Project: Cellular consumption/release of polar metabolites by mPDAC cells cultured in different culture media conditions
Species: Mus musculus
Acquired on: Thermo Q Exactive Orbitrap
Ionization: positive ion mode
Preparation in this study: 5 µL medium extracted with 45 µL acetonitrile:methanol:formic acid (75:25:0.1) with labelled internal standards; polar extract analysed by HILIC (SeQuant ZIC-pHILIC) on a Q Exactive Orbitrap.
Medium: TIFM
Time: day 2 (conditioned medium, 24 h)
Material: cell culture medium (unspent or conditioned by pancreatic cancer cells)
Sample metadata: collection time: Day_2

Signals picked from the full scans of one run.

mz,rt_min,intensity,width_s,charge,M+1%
167.118,14.29,3.9e4,23,-,-
246.134,14.31,4.2e4,17,-,-
106.046,14.31,3.8e4,21,-,-
316.189,14.33,8.8e4,15,-,-
129.076,14.33,5.3e4,35,-,-
374.904,14.33,4.2e4,76,-,-
254.176,14.33,4.1e4,18,-,-
173.129,14.37,4.3e4,10,-,-
74.079,14.39,2.0e5,6,-,-
159.499,14.39,9.8e4,10,-,-
83.061,14.41,7.9e5,101,-,-
139.051,14.41,6.5e4,55,-,-
103.087,14.41,5.4e4,73,-,-
452.882,14.41,5.1e4,33,-,-
176.104,14.43,6.5e4,24,-,-
154.123,14.43,4.3e4,47,-,-
301.952,14.43,4.0e4,5,-,-
208.134,14.45,5.7e4,11,-,-
158.118,14.45,5.0e4,39,-,-
418.895,14.45,4.8e4,20,-,-
134.118,14.45,4.3e4,16,-,-
74.079,14.47,4.2e5,5,-,-
130.108,14.47,8.5e4,44,-,-
137.083,14.47,4.4e4,33,-,-
396.916,14.47,4.2e4,79,-,-
181.126,14.49,4.2e5,16,-,-
753.796,14.49,8.8e4,7,-,-
75.070,14.49,7.8e4,11,-,-
340.349,14.49,6.9e4,13,-,-
278.212,14.49,6.8e4,12,-,-
181.037,14.49,6.8e4,31,-,-
350.412,14.49,6.3e4,10,-,-
294.207,14.49,5.4e4,135,-,-
158.612,14.49,5.2e4,7,-,-
152.945,14.49,5.0e4,7,-,-
159.503,14.51,1.7e5,10,-,-
638.009,14.51,1.5e5,14,-,-
168.124,14.51,8.7e4,40,-,-
375.938,14.51,5.6e4,11,-,-
395.815,14.53,7.2e4,10,-,-
